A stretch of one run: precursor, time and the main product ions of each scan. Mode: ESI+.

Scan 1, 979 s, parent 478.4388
478.4420 : 68
443.3990 : 2
419.2440 : 3
383.3360 : 100
382.3870 : 17
381.3710 : 16
341.3170 : 17
340.3430 : 6
339.3570 : 4
267.2820 : 3
266.3070 : 3
265.2900 : 3
159.0540 : 2
119.1580 : 5
118.0871 : 8
117.1080 : 19
86.1040 : 3

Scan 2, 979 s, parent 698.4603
665.5350 : 12
551.3851 : 5
300.0121 : 3
299.0520 : 3
240.0580 : 3
239.0551 : 5
226.0020 : 2
225.0351 : 4
223.0920 : 2
222.1160 : 7
221.0641 : 4
185.0141 : 19
184.0300 : 100
167.0080 : 2
85.9991 : 3

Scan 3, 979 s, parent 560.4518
543.4091 : 2
525.3881 : 2
502.2930 : 5
455.3020 : 4
414.1620 : 3
398.1690 : 5
347.3481 : 2
185.0150 : 4
184.0580 : 4
105.0510 : 3
102.1380 : 100
100.0201 : 3
86.0250 : 3
85.0080 : 11

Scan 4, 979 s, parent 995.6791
873.5500 : 2
510.4191 : 2
509.4300 : 63
491.2670 : 3
466.3351 : 100
448.2870 : 21
386.3541 : 3
368.2070 : 3
346.3490 : 5
201.2061 : 4
194.9690 : 3

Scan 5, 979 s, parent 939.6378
877.9280 : 15
869.7760 : 15
867.5630 : 16
848.4840 : 16
764.9230 : 21
740.5760 : 12
688.3450 : 16
662.4070 : 29
659.1711 : 24
615.1640 : 18
613.1481 : 29
572.0770 : 15
535.2861 : 24
501.2150 : 17
491.3690 : 13
486.1190 : 13
483.2000 : 79
482.2730 : 100
481.5700 : 52
481.0651 : 22
470.6820 : 15
470.1350 : 20
453.1131 : 29
373.2470 : 13
347.2720 : 16
345.9790 : 23
340.1451 : 16
297.1390 : 13
295.1020 : 15
277.2510 : 25
276.0720 : 14
203.0271 : 31
183.9240 : 14
174.9561 : 13
98.9531 : 13
95.0330 : 23

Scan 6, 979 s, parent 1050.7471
1050.7421 : 3
928.5060 : 2
529.4141 : 58
522.3550 : 64
511.7160 : 4
511.3830 : 11
504.3751 : 15
346.3161 : 2
184.1490 : 100

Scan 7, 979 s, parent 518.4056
459.2960 : 100
381.3491 : 3
313.3110 : 6
159.0301 : 3
146.9391 : 8
86.0620 : 8
59.9421 : 16

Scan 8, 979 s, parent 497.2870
485.3020 : 3
481.7790 : 9
481.2910 : 30
479.4420 : 3
451.0891 : 3
446.3720 : 4
419.3221 : 4
399.2550 : 4
392.2380 : 4
359.0511 : 3
358.3271 : 5
323.3151 : 3
316.0760 : 4
315.2710 : 4
314.0700 : 3
285.1281 : 3
259.0051 : 3
217.1891 : 2
216.2470 : 4
202.0480 : 7
186.9980 : 26
186.0291 : 62
185.0880 : 60
184.0430 : 92
133.1290 : 6
123.1371 : 7
107.1370 : 5
106.1100 : 20
105.1341 : 53
104.0660 : 100
97.1030 : 3
95.0070 : 4
88.9730 : 3
87.0690 : 3
85.9980 : 10
60.0570 : 4

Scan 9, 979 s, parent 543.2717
525.4600 : 18
484.2071 : 23
483.2430 : 11
482.2810 : 51
437.2671 : 5
390.9500 : 5
377.3430 : 10
376.8980 : 7
363.0981 : 7
360.2240 : 3
349.1320 : 4
346.1440 : 5
339.2810 : 4
335.0020 : 7
322.0340 : 3
321.1230 : 23
309.0570 : 3
306.9441 : 8
300.2650 : 4
298.1501 : 4
295.1460 : 5
294.8440 : 3
279.0321 : 2
271.9441 : 100
229.1291 : 4
228.7981 : 3
215.9820 : 19
186.0530 : 3
185.0251 : 6
184.0860 : 79
146.9150 : 4
119.0851 : 2
100.0721 : 3
97.0561 : 3
86.0620 : 7
84.8900 : 3

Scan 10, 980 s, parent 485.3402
441.2800 : 6
429.2400 : 2
425.2910 : 3
385.3020 : 3
367.2520 : 3
344.3080 : 35
341.3281 : 100
340.3630 : 39
339.3011 : 28
301.3340 : 9
300.3621 : 6
286.1580 : 2
285.0550 : 4
284.2560 : 15
283.2470 : 10
270.2860 : 2
202.1210 : 4
184.1451 : 4
177.0350 : 3
146.9250 : 29
135.0510 : 2
133.0411 : 3
129.0610 : 5
123.1470 : 7
121.0940 : 3
102.9540 : 3
102.0490 : 5
95.1240 : 4
89.0800 : 4
85.0210 : 3
81.0511 : 3
72.9710 : 9
61.9440 : 7

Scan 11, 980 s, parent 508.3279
490.3920 : 6
473.3370 : 2
465.2961 : 100
447.2960 : 19
412.0161 : 3
367.2740 : 63
345.2900 : 10
194.9521 : 2
184.0480 : 18
124.0380 : 4
122.9950 : 15
120.9980 : 4
104.1111 : 16

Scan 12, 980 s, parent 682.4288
664.7950 : 3
648.2580 : 4
647.5160 : 3
637.3350 : 5
623.5340 : 4
611.4400 : 3
605.3750 : 5
593.4850 : 9
588.2050 : 3
581.2891 : 18
575.4620 : 4
568.2780 : 3
565.6160 : 3
550.4241 : 3
539.9270 : 3
533.3311 : 4
524.9290 : 3
501.2590 : 3
499.5770 : 4
499.1950 : 5
367.2890 : 3
328.0840 : 3
310.2301 : 3
301.0420 : 4
298.8851 : 4
227.1571 : 7
185.0480 : 8
184.0350 : 100
167.0000 : 3
166.1830 : 3
165.0801 : 3
146.9441 : 6
89.1110 : 7
87.0411 : 4
86.1220 : 3
69.0140 : 3

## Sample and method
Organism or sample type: Homo sapiens
Acquired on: Orbitrap Eclipse
Sample: material: plasma (NIST SRM 1950 reference material); method: MS/MS in quadrupole linear ion trap
Dataset: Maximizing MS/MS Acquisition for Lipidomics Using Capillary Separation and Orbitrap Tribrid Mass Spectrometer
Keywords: lipidomics, nanoLC, tribrid instrument
